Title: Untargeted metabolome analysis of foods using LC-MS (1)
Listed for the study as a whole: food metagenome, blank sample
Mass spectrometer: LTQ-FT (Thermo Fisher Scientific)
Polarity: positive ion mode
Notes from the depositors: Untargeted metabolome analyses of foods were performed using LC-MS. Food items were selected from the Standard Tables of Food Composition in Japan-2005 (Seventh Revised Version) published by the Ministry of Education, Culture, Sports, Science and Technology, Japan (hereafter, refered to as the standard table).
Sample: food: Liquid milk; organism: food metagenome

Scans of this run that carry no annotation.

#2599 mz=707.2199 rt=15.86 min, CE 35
    '365.161': 999

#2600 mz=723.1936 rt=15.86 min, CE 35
    '381.118': 999
    '507.329': 50
    '592.183': 92
    '625.718': 111

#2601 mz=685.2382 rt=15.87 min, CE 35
    '341.286': 290
    '381.116': 522
    '589.070': 100
    '640.976': 483
    '658.400': 523
    '668.930': 999

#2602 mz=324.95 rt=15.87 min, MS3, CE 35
    '288.996': 999

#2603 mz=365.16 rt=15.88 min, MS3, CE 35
    '185.029': 66
    '203.025': 105
    '245.186': 30
    '305.071': 999
    '335.289': 40
    '347.157': 867

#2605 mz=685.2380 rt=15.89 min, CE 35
    '270.746': 87
    '289.808': 116
    '295.220': 40
    '324.883': 351
    '342.965': 731
    '430.205': 48
    '486.951': 428
    '505.144': 99
    '649.074': 541
    '666.847': 999

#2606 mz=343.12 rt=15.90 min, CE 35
    '162.925': 93
    '324.832': 999

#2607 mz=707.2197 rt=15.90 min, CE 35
    '365.276': 999

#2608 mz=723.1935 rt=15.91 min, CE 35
    '381.152': 999
    '617.558': 39
    '625.285': 34
    '699.605': 112

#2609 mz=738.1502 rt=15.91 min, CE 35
    '277.009': 83
    '379.970': 117
    '438.002': 480
    '456.171': 999
    '539.643': 277
    '601.215': 152
    '618.135': 186
    '720.127': 350

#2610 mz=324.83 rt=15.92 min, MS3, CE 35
    '103.735': 265
    '162.814': 999
    '195.375': 354
    '259.157': 777
    '271.124': 762

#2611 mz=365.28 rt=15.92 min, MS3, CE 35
    '184.991': 56
    '203.122': 240
    '245.070': 161
    '259.301': 43
    '305.178': 999
    '347.170': 901

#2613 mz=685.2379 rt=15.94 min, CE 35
    '271.031': 62
    '288.951': 78
    '325.002': 662
    '343.011': 536
    '429.225': 56
    '486.726': 223
    '504.662': 37
    '548.524': 74
    '631.156': 124
    '649.358': 195
    '666.771': 999
    '667.763': 143

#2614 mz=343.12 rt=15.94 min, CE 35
    '162.918': 124
    '324.853': 999

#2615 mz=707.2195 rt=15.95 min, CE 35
    '365.168': 999

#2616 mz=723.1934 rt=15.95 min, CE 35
    '381.207': 999
    '421.169': 31
    '551.596': 43
    '553.175': 40

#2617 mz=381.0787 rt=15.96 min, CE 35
    '226.141': 312
    '235.241': 170
    '238.773': 119
    '272.844': 434
    '279.221': 259
    '321.242': 206
    '363.052': 999
    '371.353': 392

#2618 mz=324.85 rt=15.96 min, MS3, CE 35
    '201.173': 166
    '233.747': 860
    '307.133': 999

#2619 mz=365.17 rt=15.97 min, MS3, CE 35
    '203.081': 172
    '305.196': 999
    '347.197': 635

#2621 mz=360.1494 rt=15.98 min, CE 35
    '324.925': 88
    '342.377': 146
    '343.035': 999

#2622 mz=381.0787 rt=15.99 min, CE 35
    '235.833': 394
    '261.077': 999
    '308.294': 724
    '321.178': 198

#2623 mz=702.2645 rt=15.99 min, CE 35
    '332.636': 999
    '581.587': 92

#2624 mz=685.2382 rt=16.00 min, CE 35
    '342.853': 819
    '344.208': 476
    '465.138': 585
    '493.730': 652
    '506.207': 454
    '650.021': 949
    '668.172': 999

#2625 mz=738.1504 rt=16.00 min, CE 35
    '396.255': 97
    '397.394': 36
    '456.091': 999
    '558.416': 40
    '618.581': 121
    '679.114': 128
    '719.803': 108

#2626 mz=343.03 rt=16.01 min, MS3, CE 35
    '163.079': 105
    '180.686': 95
    '324.948': 999

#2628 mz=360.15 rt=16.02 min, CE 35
    '324.876': 54
    '342.968': 999

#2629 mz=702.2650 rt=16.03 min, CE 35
    '535.363': 198
    '667.376': 976
    '685.002': 999

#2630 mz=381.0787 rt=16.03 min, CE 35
    '335.295': 871
    '363.098': 999

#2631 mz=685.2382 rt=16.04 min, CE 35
    '270.748': 165
    '342.271': 257
    '343.041': 554
    '343.975': 267
    '354.768': 605
    '493.703': 281
    '505.905': 999
    '620.706': 117
    '667.249': 224
    '668.118': 435

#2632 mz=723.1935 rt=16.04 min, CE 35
    '381.139': 999
    '382.216': 463
    '496.306': 719
    '532.226': 555
    '626.147': 172

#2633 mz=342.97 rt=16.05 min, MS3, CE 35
    '119.257': 75
    '162.547': 47
    '324.938': 999
    '325.562': 38

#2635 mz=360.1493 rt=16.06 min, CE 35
    '324.995': 98
    '342.874': 999

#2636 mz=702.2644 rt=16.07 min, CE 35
    '603.902': 768
    '667.181': 999

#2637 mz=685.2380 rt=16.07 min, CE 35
    '325.057': 259
    '325.894': 98
    '343.029': 354
    '344.048': 55
    '355.150': 42
    '430.988': 38
    '488.165': 233
    '494.110': 205
    '505.578': 117
    '523.480': 56
    '544.232': 85
    '649.767': 999
    '667.244': 52
    '667.985': 31

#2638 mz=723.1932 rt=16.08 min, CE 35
    '336.922': 304
    '343.875': 420
    '381.265': 432
    '471.911': 278
    '500.555': 480
    '552.649': 220
    '558.909': 999

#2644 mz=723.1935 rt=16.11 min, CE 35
    '381.380': 406
    '418.707': 309
    '547.808': 999

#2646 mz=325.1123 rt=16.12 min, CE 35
    '162.913': 139
    '213.031': 31
    '268.165': 823
    '269.214': 999
    '270.983': 49
    '288.870': 106
    '306.897': 40

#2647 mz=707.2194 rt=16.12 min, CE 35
    '349.162': 84
    '365.250': 191
    '366.178': 240
    '367.241': 132
    '463.061': 55
    '492.914': 62
    '511.061': 261
    '529.198': 348
    '547.135': 105
    '649.108': 186
    '655.096': 72
    '673.137': 530
    '691.164': 999

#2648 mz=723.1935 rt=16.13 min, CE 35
    '381.384': 329
    '383.317': 193
    '408.950': 185
    '455.073': 282
    '457.089': 222
    '502.076': 245
    '533.060': 848
    '544.697': 288
    '627.372': 999

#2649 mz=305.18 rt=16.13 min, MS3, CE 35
    '185.095': 47
    '245.165': 999
    '275.005': 47

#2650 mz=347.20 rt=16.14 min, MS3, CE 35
    '116.094': 999
    '175.868': 472
    '185.012': 685
    '214.885': 690
    '317.352': 343

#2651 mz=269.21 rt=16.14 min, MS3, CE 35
    '212.074': 249
    '213.156': 999
    '252.333': 35
    '253.114': 131

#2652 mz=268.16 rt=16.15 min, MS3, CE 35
    '197.022': 32
    '212.159': 999
    '252.116': 62

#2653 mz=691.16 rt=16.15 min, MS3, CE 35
    '223.106': 62
    '282.968': 53
    '306.862': 69
    '312.861': 145
    '330.877': 250
    '349.043': 241
    '367.026': 140
    '383.242': 86
    '409.296': 60
    '445.009': 82
    '469.169': 88
    '492.997': 395
    '511.154': 676
    '529.134': 489
    '547.249': 177
    '552.976': 98
    '655.334': 109
    '673.180': 999

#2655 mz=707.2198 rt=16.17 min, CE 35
    '365.244': 959
    '366.170': 999

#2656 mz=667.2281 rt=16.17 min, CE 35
    '324.824': 390
    '365.235': 95
    '486.313': 43
    '487.068': 671
    '504.891': 82
    '525.829': 159
    '613.194': 47
    '648.429': 60
    '649.049': 999

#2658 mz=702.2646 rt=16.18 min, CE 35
    '344.214': 221
    '551.871': 221
    '685.535': 999

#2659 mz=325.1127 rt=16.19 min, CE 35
    '212.153': 40
    '268.188': 999
    '269.238': 429

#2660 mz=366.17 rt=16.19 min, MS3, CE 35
    '203.085': 37
    '204.040': 158
    '245.814': 141
    '305.394': 114
    '306.131': 188
    '348.210': 999

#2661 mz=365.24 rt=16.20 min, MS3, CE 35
    '203.290': 89
    '204.146': 127
    '245.371': 140
    '305.149': 999
    '306.224': 459
    '347.141': 865
    '348.238': 235

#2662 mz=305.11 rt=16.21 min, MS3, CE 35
    '184.963': 57
    '245.149': 999
    '287.026': 50

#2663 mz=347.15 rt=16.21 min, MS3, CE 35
    '184.993': 589
    '203.159': 131
    '317.139': 999

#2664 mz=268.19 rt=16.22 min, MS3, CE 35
    '212.055': 999
    '252.191': 51

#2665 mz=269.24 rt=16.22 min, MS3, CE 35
    '212.198': 290
    '213.017': 999
    '253.124': 67

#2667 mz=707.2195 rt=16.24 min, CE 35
    '305.124': 32
    '365.088': 999
    '366.318': 750

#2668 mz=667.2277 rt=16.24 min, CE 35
    '324.167': 86
    '324.959': 45
    '385.049': 156
    '468.831': 188
    '486.813': 650
    '504.949': 65
    '648.939': 999
    '649.554': 207

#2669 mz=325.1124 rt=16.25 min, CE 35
    '162.865': 69
    '268.149': 999
    '269.160': 561
    '289.023': 37

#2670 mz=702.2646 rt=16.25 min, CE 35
    '380.597': 999

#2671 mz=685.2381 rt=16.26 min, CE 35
    '321.679': 884
    '327.169': 258
    '342.960': 352
    '588.695': 879
    '589.333': 999
    '627.776': 774
    '648.733': 310
    '650.919': 415
    '668.659': 257

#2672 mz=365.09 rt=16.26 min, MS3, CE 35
    '203.102': 139
    '204.051': 69
    '305.196': 999
    '306.172': 181
    '347.359': 299
    '348.130': 319
